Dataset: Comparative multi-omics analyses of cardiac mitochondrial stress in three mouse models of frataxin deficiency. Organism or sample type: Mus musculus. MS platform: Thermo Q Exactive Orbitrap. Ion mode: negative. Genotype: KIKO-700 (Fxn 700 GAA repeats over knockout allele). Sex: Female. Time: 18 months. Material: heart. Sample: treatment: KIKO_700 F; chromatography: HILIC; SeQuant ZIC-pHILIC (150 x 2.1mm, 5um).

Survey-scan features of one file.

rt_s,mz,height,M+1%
322,445.147,1.8e5,24
322,124.004,1.6e5,-
323,134.047,2.1e7,5
323,329.085,4.3e6,12
323,141.017,3.0e6,-
323,178.051,1.1e6,8
323,117.019,9.6e5,-
323,124.991,9.2e5,3
323,267.086,1.5e5,-
324,117.056,4.8e5,6
324,326.126,2.3e5,12
328,141.017,3.0e6,-
328,124.004,1.7e5,-
330,116.972,2.2e5,-
333,135.971,4.4e5,-
362,122.025,1.8e5,8
362,148.061,1.6e5,-
364,89.024,1.0e6,-
365,303.083,7.8e5,13
366,306.058,2.0e6,10
367,243.062,4.4e6,10
367,279.039,2.4e6,10
367,325.065,2.1e5,14
367,133.992,1.6e5,-
370,122.025,1.9e5,-
374,287.161,7.8e5,14
374,212.002,1.7e5,11
375,151.061,2.9e5,-
379,124.004,1.7e5,-
380,117.056,2.5e5,7
383,135.031,7.7e6,5
383,220.009,3.6e5,-
384,293.052,3.8e5,10
384,217.034,3.7e5,9
384,192.990,2.3e5,6
384,122.025,1.9e5,-
388,109.004,5.0e6,-
392,134.895,2.5e5,-
401,299.006,1.6e5,-
402,253.093,4.2e5,9
403,122.025,2.0e5,-
405,89.024,1.1e6,-
406,146.966,5.5e5,-
407,164.072,3.2e6,10
416,130.051,1.7e5,-
419,89.024,1.2e6,-
419,202.108,2.2e5,10
420,158.118,4.2e5,9
420,122.025,2.0e5,-
420,262.129,1.5e5,12
421,130.087,8.3e6,0
421,131.091,5.5e5,3
421,208.986,2.3e5,-
422,155.002,2.0e5,-
422,132.012,1.8e5,-
422,180.033,1.8e5,10
431,176.093,1.5e5,-
434,267.073,1.1e7,11
434,218.103,7.9e6,9
434,281.099,6.2e5,11
434,437.214,6.2e5,22
434,303.050,3.2e5,11
434,254.080,2.4e5,10
434,486.184,2.3e5,21
435,535.154,5.1e5,24
435,309.112,3.9e5,12
435,330.069,3.4e5,12
435,557.135,2.0e5,25
436,89.024,1.3e6,-
438,349.076,3.6e5,14
441,130.051,2.2e5,-
445,82.954,2.2e5,-
446,233.030,2.1e5,-
449,129.019,6.2e5,-
449,122.025,1.9e5,-
451,174.992,1.6e5,-
452,112.052,1.6e6,-
454,166.018,3.1e5,-
455,103.040,1.5e6,-
456,299.006,2.0e5,-
459,103.040,3.9e6,-
462,122.025,2.0e5,10
463,181.050,2.2e5,11
464,103.040,5.7e6,4
464,208.986,2.7e5,7
464,226.012,1.7e5,-
465,203.082,8.8e5,12
465,242.078,3.2e5,10
467,223.082,1.7e6,9
467,226.996,1.1e6,7
467,199.038,2.6e5,7
467,173.009,2.3e5,8
467,163.061,2.3e5,8
467,258.075,2.1e5,9
467,285.094,2.0e5,9
467,142.998,1.7e5,-
468,222.098,2.2e5,9
469,178.018,1.7e6,5
469,89.024,1.4e6,-
469,148.044,1.3e6,6
474,122.025,2.1e5,-
476,133.052,2.3e5,-
477,89.024,4.2e7,-
477,117.019,1.1e6,-
480,89.002,3.0e5,-
482,187.042,6.9e6,-
482,186.045,1.8e6,7
482,221.012,3.5e5,-
482,122.025,2.2e5,-
483,277.024,3.7e5,10
483,291.057,1.7e5,-
484,261.046,2.7e5,-
484,307.034,2.5e5,8
486,89.024,2.4e8,4
486,201.038,1.1e6,8
487,117.019,1.1e6,-
487,179.056,7.2e5,7
488,171.027,8.1e5,-
488,125.001,3.1e5,-
489,89.024,2.6e8,4
489,75.009,6.2e5,-
489,188.045,4.5e5,-
491,109.004,3.3e6,-
491,247.013,4.9e5,-
491,71.014,2.1e5,-
491,115.021,1.5e5,-
492,117.019,1.2e6,-
492,89.002,8.3e5,4
492,89.033,2.0e5,-
492,89.016,1.9e5,-
493,87.009,7.6e5,-
493,112.999,3.7e5,-
493,89.048,2.7e5,-
496,89.024,2.7e8,-
496,75.009,5.6e5,-
496,231.036,2.3e5,-
497,116.072,3.2e6,-
497,165.077,2.8e5,8
498,89.003,3.9e5,-
501,142.020,1.5e5,-
502,116.072,4.0e6,6
502,151.026,8.7e5,-
503,117.019,1.2e6,-
503,254.015,1.0e6,6
503,101.024,3.6e5,-
506,282.084,3.5e5,11
507,114.056,1.2e6,6
509,101.024,3.4e5,-
509,219.977,1.7e5,-
511,146.966,1.1e6,-
511,112.999,3.4e5,-
511,152.002,1.7e5,-
512,236.004,4.3e5,-
512,222.134,2.4e5,-
513,89.024,5.3e7,-
513,151.026,3.7e6,6
513,214.022,4.5e5,5
515,287.161,3.9e5,17
522,122.025,2.1e5,-
523,143.991,1.6e5,-
527,155.002,1.8e5,-
528,89.027,2.5e5,-
530,220.119,4.6e6,11
530,146.082,2.1e6,6
530,218.139,2.6e5,11
530,196.074,2.0e5,7
530,206.103,1.5e5,-
530,381.224,1.5e5,-
532,109.004,3.5e6,-
532,142.998,1.5e5,-
533,208.986,2.0e5,8
534,146.046,7.1e5,6
534,144.030,2.1e5,-
536,222.134,5.4e5,9
536,199.072,2.9e5,9
540,180.067,1.4e6,-
543,180.087,1.0e7,7
543,141.017,2.9e6,-
543,201.025,1.5e6,11
543,226.996,5.3e5,6
543,156.043,3.6e5,-
543,120.066,2.3e5,-
543,116.972,1.5e5,-
544,217.003,2.3e6,7
544,96.970,3.1e5,-
544,157.050,2.2e5,8
545,92.975,2.5e5,-
546,299.006,2.8e5,-
546,283.028,1.6e5,-
546,72.993,1.5e5,-
548,124.991,3.3e6,2
548,102.020,1.3e6,4
548,174.992,2.0e5,-
549,189.040,1.6e6,7
549,126.905,8.1e5,-
549,146.966,3.5e5,-
556,89.024,1.7e7,-
556,157.036,1.0e6,-
563,75.009,8.5e5,3
563,217.048,4.2e5,7
565,181.072,6.8e5,7
568,122.025,2.2e5,-
570,89.024,1.3e7,-
574,181.029,3.3e5,4
578,195.044,3.1e5,5
581,129.019,7.6e5,-
581,784.148,2.0e5,32
582,215.033,1.2e6,6
582,155.002,2.5e5,-
583,242.052,4.1e5,8
583,252.066,1.9e5,-
585,101.024,4.8e5,-
586,88.040,2.4e6,-
586,208.082,4.7e5,8
586,188.021,1.8e5,-
586,187.097,1.7e5,11
587,215.039,1.5e5,-
588,283.113,7.8e5,11
590,316.116,7.4e5,11
590,130.051,6.9e5,6
591,242.080,2.0e5,9
591,239.115,1.5e5,-
592,105.019,8.8e5,3
592,387.165,3.3e5,15
595,88.040,2.7e7,-
595,101.024,4.9e5,-
595,139.984,3.7e5,-
595,130.057,2.6e5,-
595,155.001,2.1e5,-
595,130.022,1.5e5,-
596,131.059,4.7e5,4
596,166.039,3.3e5,5
596,212.065,3.1e5,8
597,130.062,4.0e7,0
597,261.131,2.3e6,8
597,131.065,1.8e6,2
597,392.201,8.0e5,14
597,310.125,6.4e5,12
597,654.339,3.3e5,28
597,88.037,2.1e5,-
598,131.046,3.1e5,-
598,785.408,2.2e5,33
599,88.040,2.8e7,3
599,523.270,1.5e5,-
601,130.057,2.5e5,-
601,107.996,2.1e5,-
601,130.066,2.0e5,-
601,145.062,1.6e5,-
603,129.019,7.9e5,-
604,117.019,1.4e6,-
604,116.035,5.7e5,-
604,122.025,2.2e5,-
604,88.043,2.1e5,-
605,118.051,1.1e7,5
605,228.081,3.0e5,11
605,113.048,2.2e5,-
607,112.051,1.8e7,5
607,298.114,1.1e6,11
607,89.044,7.3e5,-
607,143.035,3.4e5,-
607,239.077,1.8e5,13
608,154.062,9.7e6,7
608,126.031,8.4e5,-
608,125.018,5.5e5,-
608,367.105,4.3e5,17
608,334.125,4.2e5,14
609,101.024,5.3e5,-
609,110.036,3.9e5,-
609,113.024,2.8e5,7
609,99.009,2.3e5,-
609,178.072,2.0e5,-
610,161.045,1.9e5,-
610,307.113,1.5e5,-
611,179.056,9.2e5,-
613,215.033,1.4e6,6
613,122.976,1.6e5,-
613,287.052,1.6e5,-
614,245.043,3.6e6,6
614,126.031,8.5e5,-
614,124.007,7.6e5,-
614,242.052,3.3e5,10
614,288.076,1.7e5,-
615,141.017,1.7e6,-
615,129.019,9.0e5,-
615,135.971,3.5e5,-
615,155.001,2.9e5,-
615,100.004,2.0e5,-
616,191.056,4.8e5,8
618,108.012,7.5e5,-
618,271.004,6.2e5,-
618,165.040,2.4e5,-
619,135.030,4.7e6,4
619,167.021,1.9e6,6
619,126.030,8.8e5,-
619,126.011,1.8e5,-
620,124.007,5.8e7,-
620,292.036,1.2e6,7
621,88.004,1.0e6,-
621,110.025,3.0e5,-
624,117.019,1.2e6,-
624,113.055,5.1e5,-
624,206.010,2.5e5,-
625,79.957,1.3e6,-
625,130.087,4.2e5,-
625,123.999,3.0e5,-
626,123.972,7.3e5,-
626,106.981,1.9e5,-
627,124.012,2.7e6,-
627,124.044,1.0e6,-
627,112.053,1.7e5,-
628,79.957,1.6e6,-
629,124.007,3.1e8,0
629,249.022,3.5e7,4
629,499.051,4.6e6,12
629,125.006,2.4e6,4
629,624.065,1.6e6,18
629,749.079,1.1e6,24
629,125.004,1.1e6,8
629,874.093,8.7e5,42
629,999.107,4.0e5,-
629,145.055,3.4e5,-
631,125.010,7.0e6,1
631,374.036,4.0e5,8
631,250.020,3.2e5,-
631,403.555,3.0e5,53
631,936.600,1.8e5,59
631,811.586,1.6e5,73
632,146.065,2.8e6,2
632,124.011,2.3e6,12
632,124.003,2.2e6,-
632,88.040,1.5e6,-
632,270.076,6.6e5,10
632,124.015,5.1e5,-
632,124.023,3.1e5,-
632,249.032,2.1e5,-
633,145.062,4.9e7,0
633,127.051,1.7e6,7
633,125.035,2.4e5,-
633,382.074,1.5e5,-
634,124.043,7.1e5,-
635,146.059,4.2e5,-
635,112.999,3.8e5,-
638,123.972,4.2e5,-
639,128.035,8.4e6,6
640,126.031,7.1e5,-
643,74.025,2.8e6,-
644,89.024,7.9e6,-
644,75.009,6.9e5,3
644,468.138,2.9e5,17
644,119.976,2.7e5,-
645,181.038,2.8e5,-
645,308.098,1.9e5,-
646,294.083,3.3e5,11
646,99.009,2.4e5,-
646,181.966,2.1e5,-
646,133.014,1.8e5,-
647,662.101,1.8e6,25
647,379.101,1.1e6,12
647,179.056,4.8e5,-
647,787.115,4.6e5,29
647,307.114,2.4e5,17
649,131.046,9.9e6,4
649,166.029,2.9e5,-
650,698.077,1.3e6,26
650,540.053,9.2e5,16
650,113.036,9.1e5,4
650,135.030,7.9e5,5
650,114.019,5.8e5,6
650,331.072,1.5e5,-
650,72.993,1.5e5,-
651,74.025,7.4e6,3
651,195.051,2.9e6,7
651,96.970,2.2e6,-
651,191.020,1.5e6,7
651,173.009,7.4e5,-
651,576.030,4.7e5,17
651,154.062,3.8e5,9
651,167.023,2.4e5,-
651,720.059,1.9e5,24
651,211.001,1.6e5,-
652,208.934,1.9e6,-
652,134.894,1.1e6,-
652,147.030,1.0e6,-
652,210.931,7.9e5,-
652,226.996,4.6e5,7
652,146.046,4.2e5,5
652,209.934,2.1e5,-
652,132.954,1.6e5,-
652,137.986,1.6e5,-
654,377.085,1.1e6,15
654,225.099,5.4e5,12
654,318.076,4.5e5,13
654,130.957,3.5e5,-
654,136.891,3.4e5,-
654,92.928,1.7e5,-
654,254.882,1.6e5,-
655,104.035,3.2e6,6
655,214.048,1.5e6,5
655,306.076,3.2e5,11
655,252.884,1.5e5,-
